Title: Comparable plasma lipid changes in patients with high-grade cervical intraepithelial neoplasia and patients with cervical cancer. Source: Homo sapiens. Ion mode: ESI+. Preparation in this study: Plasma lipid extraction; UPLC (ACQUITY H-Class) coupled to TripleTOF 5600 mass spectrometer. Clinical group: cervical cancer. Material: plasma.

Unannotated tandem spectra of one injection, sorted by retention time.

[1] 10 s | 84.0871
84.083 [100%] | 84.079 [58%] | 84.089 [47%] | 84.059 [16%] | 84.121 [5%]

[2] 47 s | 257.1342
257.132 [100%] | 257.137 [67%] | 196.911 [11%] | 240.156 [11%] | 54.984 [5%]

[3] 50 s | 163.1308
163.133 [100%] | 163.128 [79%] | 89.060 [37%] | 107.069 [31%] | 89.063 [26%] | 101.098 [26%] | 89.057 [21%] | 101.095 [10%] | 55.057 [5%]

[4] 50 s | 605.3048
605.301 [100%] | 605.308 [74%] | 59.062 [5%]

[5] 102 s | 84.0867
84.078 [100%] | 84.081 [70%] | 84.083 [66%] | 84.076 [17%] | 84.043 [9%]

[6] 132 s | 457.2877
59.068 [100%] | 59.061 [76%] | 399.242 [76%] | 440.274 [76%] | 60.063 [49%] | 60.067 [24%] | 60.076 [24%] | 131.163 [24%] | 211.102 [24%] | 233.110 [24%]

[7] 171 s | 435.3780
435.376 [100%] | 59.061 [17%] | 59.065 [17%] | 59.070 [11%] | 84.078 [5%] | 292.145 [5%] | 352.206 [5%] | 362.247 [5%] | 374.974 [5%] | 377.194 [5%]

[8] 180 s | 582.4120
524.364 [100%] | 582.412 [64%] | 524.357 [62%] | 582.419 [55%] | 524.351 [53%] | 524.344 [44%] | 524.380 [41%] | 523.361 [28%] | 524.338 [25%] | 523.345 [25%]

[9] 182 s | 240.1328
240.136 [100%] | 240.132 [74%] | 127.086 [10%] | 180.972 [10%] | 180.986 [10%] | 198.079 [10%] | 223.160 [10%] | 81.075 [5%] | 198.127 [5%] | 198.951 [5%]

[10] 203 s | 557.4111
557.405 [100%] | 557.418 [78%] | 548.911 [17%] | 357.343 [11%] | 548.885 [11%] | 71.089 [5%]

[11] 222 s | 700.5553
700.556 [100%] | 700.548 [91%] | 700.563 [55%] | 683.544 [6%]

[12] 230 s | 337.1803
59.062 [100%] | 59.073 [18%] | 279.097 [18%] | 279.082 [11%] | 279.151 [11%]

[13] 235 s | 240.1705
127.084 [100%] | 127.087 [100%] | 240.167 [100%] | 240.171 [80%] | 180.980 [61%] | 85.044 [39%] | 127.080 [39%] | 137.132 [39%] | 198.089 [39%] | 81.074 [20%]

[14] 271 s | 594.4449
594.442 [100%] | 577.469 [10%] | 585.923 [10%] | 550.838 [6%] | 59.067 [3%]

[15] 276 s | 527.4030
527.396 [100%] | 527.403 [71%] | 527.409 [70%] | 518.884 [20%] | 518.897 [17%] | 518.904 [15%] | 518.878 [11%] | 518.868 [9%] | 519.396 [6%]

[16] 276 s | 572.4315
572.424 [100%] | 572.434 [77%] | 563.920 [18%] | 563.903 [14%] | 437.272 [9%] | 563.896 [9%]

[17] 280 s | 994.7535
994.752 [100%] | 253.288 [6%] | 906.773 [6%] | 912.227 [6%] | 923.116 [6%] | 923.880 [6%] | 933.085 [6%]

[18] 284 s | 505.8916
505.892 [100%] | 505.885 [91%] | 497.373 [27%] | 497.367 [23%] | 497.383 [18%] | 496.885 [9%] | 89.063 [4%]

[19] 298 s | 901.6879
901.682 [100%] | 901.691 [76%] | 671.783 [5%] | 710.744 [5%] | 714.814 [5%] | 717.812 [5%] | 779.881 [5%] | 795.884 [5%] | 796.103 [5%] | 809.590 [5%]

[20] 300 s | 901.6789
901.682 [100%] | 901.673 [49%] | 325.336 [5%] | 535.962 [5%] | 725.757 [5%] | 746.425 [5%] | 748.519 [5%] | 752.971 [5%] | 755.835 [5%] | 757.106 [5%]

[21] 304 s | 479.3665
479.370 [100%] | 479.364 [91%] | 88.109 [73%] | 88.112 [73%] | 88.116 [63%] | 89.119 [27%] | 461.362 [27%] | 461.380 [18%] | 421.285 [9%] | 443.184 [9%]

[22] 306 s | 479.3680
479.367 [100%] | 88.115 [24%] | 88.111 [20%] | 89.119 [8%] | 461.350 [8%] | 435.219 [4%] | 462.419 [4%] | 477.707 [4%]

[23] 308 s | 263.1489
263.146 [100%] | 104.991 [58%] | 104.994 [58%] | 113.061 [38%] | 132.139 [38%] | 245.225 [38%]

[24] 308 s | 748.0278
748.030 [100%] | 748.023 [51%] | 643.923 [11%] | 704.098 [11%] | 730.551 [5%] | 730.830 [5%] | 731.419 [5%] | 738.048 [5%] | 739.526 [5%]

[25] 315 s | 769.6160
769.608 [100%] | 769.620 [77%] | 302.246 [5%]

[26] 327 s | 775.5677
757.551 [100%] | 775.569 [72%] | 757.563 [58%] | 757.575 [50%] | 757.540 [46%] | 775.557 [46%] | 757.586 [30%] | 757.520 [27%] | 757.594 [19%] | 757.512 [15%]

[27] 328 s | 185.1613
185.164 [100%] | 185.160 [60%] | 98.975 [20%] | 67.055 [10%] | 81.044 [10%] | 126.090 [10%]

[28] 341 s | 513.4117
513.409 [100%] | 504.871 [20%] | 504.887 [20%] | 511.844 [10%] | 73.070 [5%] | 133.079 [5%]

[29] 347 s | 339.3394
339.339 [100%] | 255.254 [14%] | 256.968 [14%] | 304.308 [14%] | 59.064 [7%]

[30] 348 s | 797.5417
797.547 [100%] | 797.535 [53%] | 779.559 [16%] | 757.573 [10%] | 621.385 [5%]

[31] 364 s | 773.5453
773.546 [100%] | 756.562 [14%]

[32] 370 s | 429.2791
429.277 [100%] | 59.063 [63%]

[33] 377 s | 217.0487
158.011 [100%] | 158.007 [82%] | 217.047 [82%] | 199.168 [28%] | 98.981 [18%] | 157.034 [18%] | 59.063 [9%]

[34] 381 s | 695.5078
695.513 [100%] | 695.502 [60%] | 673.519 [9%] | 59.070 [4%]

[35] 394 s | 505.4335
505.434 [100%] | 447.383 [54%] | 447.371 [49%] | 59.065 [31%] | 165.090 [27%] | 59.061 [22%] | 429.371 [22%]

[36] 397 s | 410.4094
410.414 [100%] | 59.064 [40%] | 59.070 [34%] | 393.302 [10%]

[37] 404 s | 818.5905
818.579 [100%] | 818.596 [55%] | 818.588 [45%] | 800.570 [34%] | 756.958 [11%] | 800.546 [11%]

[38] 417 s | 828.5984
828.595 [100%] | 810.575 [28%] | 184.080 [14%]

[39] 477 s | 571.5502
571.542 [100%] | 571.549 [57%] | 562.931 [8%]

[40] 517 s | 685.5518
685.542 [100%] | 685.553 [93%] | 685.561 [80%] | 570.558 [52%] | 570.551 [49%] | 570.534 [49%] | 570.527 [39%] | 570.544 [36%] | 668.529 [16%] | 668.514 [13%]

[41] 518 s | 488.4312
488.428 [100%] | 488.434 [71%] | 430.379 [61%] | 430.388 [45%] | 430.367 [27%] | 430.362 [17%] | 59.064 [11%] | 430.350 [7%] | 430.408 [7%] | 59.071 [5%]

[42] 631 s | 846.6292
834.611 [100%] | 834.599 [94%] | 834.591 [83%] | 846.618 [61%] | 834.578 [60%] | 846.626 [55%] | 846.634 [55%] | 834.566 [44%] | 835.591 [38%] | 834.628 [28%]

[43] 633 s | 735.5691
735.563 [100%] | 735.571 [71%] | 184.072 [5%] | 516.397 [5%] | 538.421 [5%] | 637.533 [5%] | 674.671 [5%] | 683.696 [5%] | 692.145 [5%] | 725.432 [5%]

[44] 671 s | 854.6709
796.611 [100%] | 854.677 [68%] | 796.627 [55%] | 796.639 [45%] | 796.591 [41%] | 796.599 [36%] | 796.651 [32%] | 786.601 [18%]

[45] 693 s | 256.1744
239.150 [100%] | 239.146 [67%] | 239.141 [50%] | 256.173 [39%] | 256.177 [39%] | 133.086 [22%] | 127.089 [11%] | 133.081 [11%] | 196.917 [11%] | 239.176 [11%]

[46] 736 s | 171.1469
171.146 [100%] | 89.075 [5%] | 112.092 [5%] | 55.060 [2%] | 58.068 [2%] | 84.078 [2%]

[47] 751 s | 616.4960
616.489 [100%] | 59.060 [4%] | 558.358 [4%]

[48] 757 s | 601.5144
601.504 [100%] | 601.515 [84%] | 601.532 [68%] | 601.525 [61%] | 601.539 [26%] | 601.480 [24%] | 601.445 [24%] | 601.546 [22%] | 601.469 [14%] | 601.421 [10%]

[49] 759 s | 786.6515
786.653 [100%] | 786.641 [91%] | 786.661 [85%] | 184.072 [9%]

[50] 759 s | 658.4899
658.482 [100%] | 658.489 [83%] | 658.497 [75%] | 641.502 [13%] | 59.062 [4%] | 627.788 [4%] | 636.694 [4%] | 640.315 [4%] | 641.302 [4%] | 641.466 [4%]

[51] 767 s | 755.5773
755.570 [100%] | 755.578 [78%] | 614.552 [8%]

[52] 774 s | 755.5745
755.585 [100%] | 755.569 [91%] | 755.577 [81%] | 614.551 [23%] | 614.565 [19%] | 614.541 [9%] | 165.911 [5%]

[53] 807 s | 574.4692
574.474 [100%] | 574.461 [91%] | 574.467 [91%] | 59.063 [27%] | 557.407 [9%] | 279.158 [4%]

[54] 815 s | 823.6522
823.663 [100%] | 823.650 [80%] | 146.979 [5%]

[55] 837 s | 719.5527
719.550 [100%] | 286.278 [6%] | 297.227 [6%]

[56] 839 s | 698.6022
698.594 [100%] | 698.605 [100%] | 369.351 [64%] | 369.362 [41%] | 295.227 [18%] | 369.337 [14%] | 663.582 [14%] | 277.218 [9%]

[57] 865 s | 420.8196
420.818 [100%] | 420.823 [78%] | 264.268 [6%] | 411.815 [6%]

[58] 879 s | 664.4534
369.349 [100%] | 369.343 [87%] | 369.354 [74%] | 367.342 [62%] | 367.331 [50%] | 367.315 [38%] | 646.641 [38%]

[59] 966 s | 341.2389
59.062 [100%] | 179.035 [65%] | 280.924 [65%]

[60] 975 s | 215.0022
215.004 [100%] | 59.061 [18%] | 173.129 [18%] | 59.070 [14%] | 127.114 [14%] | 156.952 [14%] | 127.092 [9%] | 131.081 [9%] | 139.921 [9%] | 157.021 [9%]

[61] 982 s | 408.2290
391.279 [100%] | 391.285 [92%] | 408.230 [51%] | 149.023 [41%] | 130.160 [33%] | 391.299 [33%] | 59.066 [29%] | 391.268 [29%]

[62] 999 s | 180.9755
139.997 [100%] | 122.970 [70%] | 180.978 [60%] | 163.992 [50%] | 122.975 [40%] | 139.963 [30%] | 163.970 [30%]

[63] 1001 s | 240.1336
240.132 [100%] | 240.137 [54%] | 180.027 [37%] | 127.089 [33%] | 127.086 [29%] | 179.026 [21%] | 180.980 [16%] | 137.996 [12%]

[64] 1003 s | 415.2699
415.271 [100%] | 415.265 [63%] | 327.024 [10%] | 59.067 [5%]

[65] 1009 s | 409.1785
409.179 [100%] | 351.171 [38%] | 149.024 [24%] | 244.946 [24%]

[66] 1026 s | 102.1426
60.048 [100%] | 60.084 [65%] | 74.100 [45%] | 58.069 [31%] | 72.084 [11%]

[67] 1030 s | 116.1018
74.099 [100%] | 72.084 [4%]

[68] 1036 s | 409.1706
409.167 [100%] | 409.172 [47%] | 351.168 [10%] | 392.285 [6%]

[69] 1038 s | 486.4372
486.442 [100%] | 486.436 [87%] | 59.061 [32%]

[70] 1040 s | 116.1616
74.099 [100%] | 72.082 [5%]

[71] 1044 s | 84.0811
84.082 [100%] | 84.078 [85%] | 84.085 [43%] | 84.051 [10%] | 84.046 [5%]

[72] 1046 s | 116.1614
74.099 [100%] | 72.087 [4%] | 72.080 [4%]

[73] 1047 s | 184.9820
184.986 [100%] | 84.079 [84%] | 84.085 [67%] | 124.955 [67%] | 167.965 [51%] | 142.948 [33%] | 166.970 [33%]

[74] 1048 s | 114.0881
114.087 [100%] | 86.098 [24%] | 53.044 [12%] | 57.936 [12%] | 68.051 [12%] | 69.069 [12%] | 69.075 [12%] | 72.043 [12%] | 72.082 [12%] | 72.103 [12%]

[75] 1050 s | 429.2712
429.268 [100%] | 59.063 [45%] | 371.170 [34%] | 371.157 [22%]

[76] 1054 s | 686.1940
686.199 [100%] | 429.075 [10%] | 431.076 [10%]

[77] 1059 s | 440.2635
440.268 [100%] | 440.259 [61%] | 423.233 [34%] | 423.238 [28%] | 198.983 [22%] | 311.113 [16%] | 149.023 [11%]

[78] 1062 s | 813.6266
813.637 [100%] | 813.657 [77%] | 813.665 [77%] | 813.689 [61%] | 813.625 [50%] | 813.673 [50%] | 813.681 [50%] | 813.709 [39%] | 813.609 [34%] | 813.492 [28%]

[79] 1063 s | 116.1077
74.098 [100%] | 72.083 [6%]

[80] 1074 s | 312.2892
312.291 [100%] | 263.238 [25%] | 295.266 [18%] | 263.249 [15%] | 135.117 [11%] | 245.223 [11%] | 295.254 [11%] | 163.148 [7%] | 175.152 [7%] | 213.189 [7%]

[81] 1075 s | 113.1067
113.108 [100%] | 113.105 [54%] | 69.035 [7%] | 69.030 [5%] | 84.080 [5%] | 57.045 [2%] | 67.055 [2%] | 69.056 [2%] | 70.067 [2%] | 70.074 [2%]

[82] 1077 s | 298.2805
298.285 [100%] | 298.277 [45%] | 266.261 [25%] | 248.234 [20%] | 248.246 [20%] | 266.252 [20%] | 135.122 [10%] | 266.242 [10%] | 263.169 [5%] | 268.301 [5%]

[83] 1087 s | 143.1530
143.152 [100%] | 84.081 [43%] | 101.106 [36%] | 101.111 [29%] | 84.085 [22%] | 101.115 [22%] | 102.096 [22%] | 59.064 [14%] | 60.084 [14%] | 83.000 [14%]

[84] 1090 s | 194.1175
194.118 [100%] | 135.043 [21%] | 135.039 [13%] | 176.118 [8%] | 58.070 [4%] | 135.116 [4%] | 139.971 [4%] | 148.113 [4%] | 152.035 [4%] | 152.053 [4%]

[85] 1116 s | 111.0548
111.054 [100%] | 82.996 [84%] | 83.003 [84%] | 69.072 [48%] | 82.999 [48%] | 83.059 [48%] | 111.059 [48%] | 83.005 [32%] | 56.052 [16%] | 67.055 [16%]

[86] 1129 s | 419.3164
419.320 [100%] | 149.026 [17%] | 275.161 [17%] | 85.102 [12%] | 149.016 [12%] | 293.182 [12%] | 402.324 [5%] | 417.724 [5%]

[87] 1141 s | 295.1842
263.231 [100%] | 263.242 [58%] | 295.184 [58%] | 161.133 [38%] | 181.159 [38%] | 245.223 [38%]
